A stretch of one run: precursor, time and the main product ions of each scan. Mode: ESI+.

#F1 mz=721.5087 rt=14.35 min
685.437/100 721.507/65 686.445/14 663.457/11 148.999/6 685.352/6 226.951/5 420.885/4 664.456/4 284.851/3 495.260/3 551.324/3 284.817/3 597.476/3

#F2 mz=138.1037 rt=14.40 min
138.104/100 80.941/11 74.914/10

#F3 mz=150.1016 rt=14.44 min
150.098/100 80.946/79 82.944/33 82.067/11 110.062/11 123.961/8 109.073/7 134.059/6 123.084/6 124.087/5

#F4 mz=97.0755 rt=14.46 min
97.075/100 96.049/14 97.049/7

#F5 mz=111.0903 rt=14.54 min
111.090/100 106.015/25 97.005/11 87.995/9 109.023/8 97.117/6 100.030/5

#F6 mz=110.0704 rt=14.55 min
110.070/100 93.045/5

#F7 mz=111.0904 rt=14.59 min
111.091/100 97.008/13 88.005/5 84.062/2 106.013/2 88.998/2 101.009/2 98.007/2 94.058/1 100.053/1

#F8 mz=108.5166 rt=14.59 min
108.078/100 108.943/9

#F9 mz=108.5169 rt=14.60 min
99.513/100

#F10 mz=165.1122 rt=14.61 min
165.110/100 124.085/38 125.081/30 148.089/16 149.082/14 123.084/14 123.053/10 107.061/8 137.104/8 119.970/8 84.052/7 84.082/7 134.095/7 127.063/6

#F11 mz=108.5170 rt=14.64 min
98.950/100 97.009/88 81.048/76 88.005/65 87.006/59

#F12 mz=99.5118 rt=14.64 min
97.009/100 88.004/47 83.999/8 89.005/7 90.005/6

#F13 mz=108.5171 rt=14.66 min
98.014/100 87.004/35 96.009/31 97.010/21 106.016/17 99.013/6 77.997/5 86.006/5 82.998/4 100.010/4 77.001/4 88.002/4 98.990/3 87.884/2

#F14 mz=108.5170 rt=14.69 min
96.008/100 87.004/76 98.014/52 78.000/18 97.011/15 86.007/10 99.019/10 88.005/9 95.012/8 82.011/5 87.883/4 98.922/4 106.988/3 90.904/3

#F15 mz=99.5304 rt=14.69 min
97.010/100 88.004/27 96.010/20 89.002/11 97.030/11 87.005/8 78.999/5 98.008/5 76.931/5 94.013/2

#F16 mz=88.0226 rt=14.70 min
86.007/100

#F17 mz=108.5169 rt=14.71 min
87.004/100 96.009/84 77.998/22 98.011/16 105.014/13 95.014/6 99.946/5 104.038/5 104.015/4 105.105/4 87.101/4 106.015/4 86.006/3 97.007/3

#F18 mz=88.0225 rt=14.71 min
86.007/100 77.998/76 77.001/34

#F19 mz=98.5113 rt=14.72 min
96.008/100 87.004/97 97.010/17 88.003/16 86.008/13 95.011/13 88.023/11 90.946/8 79.019/6 79.000/6 77.998/4 89.013/3

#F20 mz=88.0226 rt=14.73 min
77.999/100 86.008/56

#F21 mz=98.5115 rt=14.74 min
87.003/100 96.009/89 90.947/9 88.004/7 95.012/6 86.002/5 97.010/5 88.025/4 89.076/2

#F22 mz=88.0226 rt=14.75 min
86.024/100 86.008/80 77.996/74 77.002/72 88.022/69 74.935/54

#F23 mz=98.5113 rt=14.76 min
87.004/100 96.009/88 90.947/7 97.011/5 88.003/5 86.981/3 95.010/3

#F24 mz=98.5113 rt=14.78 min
87.003/100 96.009/94 77.998/6 86.005/5 90.947/5 95.008/4 97.011/3

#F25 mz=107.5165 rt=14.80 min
95.011/100 86.007/81 88.957/57 96.009/47 104.038/39 77.001/38 78.000/38 79.054/36 85.006/36 95.982/35 98.017/31

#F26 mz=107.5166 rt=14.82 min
86.006/100 104.015/51 87.005/40 95.012/40 79.015/18 78.996/16 85.005/12 96.010/12

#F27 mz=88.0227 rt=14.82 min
86.007/100 82.997/25 78.000/22 77.001/18

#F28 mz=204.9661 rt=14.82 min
192.038/100 160.016/59 172.026/36 131.975/21 114.971/19 139.988/15 128.951/14 174.983/14 178.043/12 186.965/12 157.072/11 184.038/11 136.962/11 169.981/11

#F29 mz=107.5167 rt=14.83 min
86.006/100 95.011/71 96.013/64 87.004/42 97.011/37 104.020/27 78.972/25 77.003/23 90.946/17 97.949/14

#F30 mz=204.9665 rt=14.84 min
192.038/100 160.018/59 186.034/29 181.025/24 180.948/23 172.025/22 194.981/21 175.042/17 185.061/17 169.045/15 186.066/15 186.012/15 126.978/14 163.881/13

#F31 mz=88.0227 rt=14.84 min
77.999/100 77.000/32 86.006/24

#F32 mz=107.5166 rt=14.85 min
86.005/100 96.009/77 81.996/19 104.018/19

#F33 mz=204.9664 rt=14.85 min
192.037/100 160.016/50 187.038/33 114.971/31 175.043/22 162.013/19 186.958/18 169.010/18 181.978/18 176.014/16 185.058/16 161.025/15 128.061/15 181.948/15

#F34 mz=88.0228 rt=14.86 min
86.006/100 77.999/98 82.992/72 74.998/42 76.996/40

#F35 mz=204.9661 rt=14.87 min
192.038/100 204.969/19 183.035/15 146.962/14 172.026/13 185.059/11 168.012/10 128.944/10 158.952/10 186.949/10 139.981/9 113.960/9 160.017/9 160.166/8

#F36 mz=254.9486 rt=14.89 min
213.921/100 254.951/65 169.932/39 231.934/38 203.940/34 250.938/24 183.913/23 212.238/21 251.934/21 234.955/20 214.925/19 221.060/17 233.010/16 201.924/16

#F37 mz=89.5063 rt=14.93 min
87.003/100 77.998/7 86.006/7

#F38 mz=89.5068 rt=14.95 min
87.003/100 82.996/4 77.997/3 86.007/3

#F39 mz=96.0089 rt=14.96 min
87.004/100 96.008/62 90.947/11 85.002/9 77.998/7 82.034/7

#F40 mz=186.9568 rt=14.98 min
181.949/100 163.940/44 105.934/43 159.970/40 117.977/39 136.951/36 114.972/34 146.960/34 153.956/34 118.967/32 119.950/30 141.960/30 145.933/29 97.967/27

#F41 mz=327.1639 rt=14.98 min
271.095/100 241.049/94 285.109/69 263.905/68 281.914/56 213.053/53 264.895/49 282.880/49 155.087/49 133.075/43 283.908/40 227.071/39 259.096/39 129.068/35

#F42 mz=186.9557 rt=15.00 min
181.951/100 163.939/60 118.942/55 145.928/36 114.972/22 159.968/22 153.956/20 184.970/16 135.945/15 84.959/14 136.955/13 117.981/12 146.961/12 125.960/12

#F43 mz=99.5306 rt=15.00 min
87.004/100 96.009/43 77.998/13 86.007/11 90.947/8 82.997/6 95.012/4 97.009/3 88.022/3 74.934/2

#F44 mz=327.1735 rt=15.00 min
263.906/100 227.076/63 281.917/63 213.056/34 241.052/34 229.046/33 153.069/28 255.069/25 271.094/24 285.111/21 226.887/20 129.069/19 262.881/19 282.884/18

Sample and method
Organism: Citrus sinensis
MS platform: maXis 4G
Preparation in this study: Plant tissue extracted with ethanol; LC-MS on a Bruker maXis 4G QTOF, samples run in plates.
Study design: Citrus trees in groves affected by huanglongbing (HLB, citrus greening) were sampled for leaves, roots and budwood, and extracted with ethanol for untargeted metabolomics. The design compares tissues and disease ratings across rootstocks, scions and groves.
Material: Roots
Strain: Hamlin
Dataset: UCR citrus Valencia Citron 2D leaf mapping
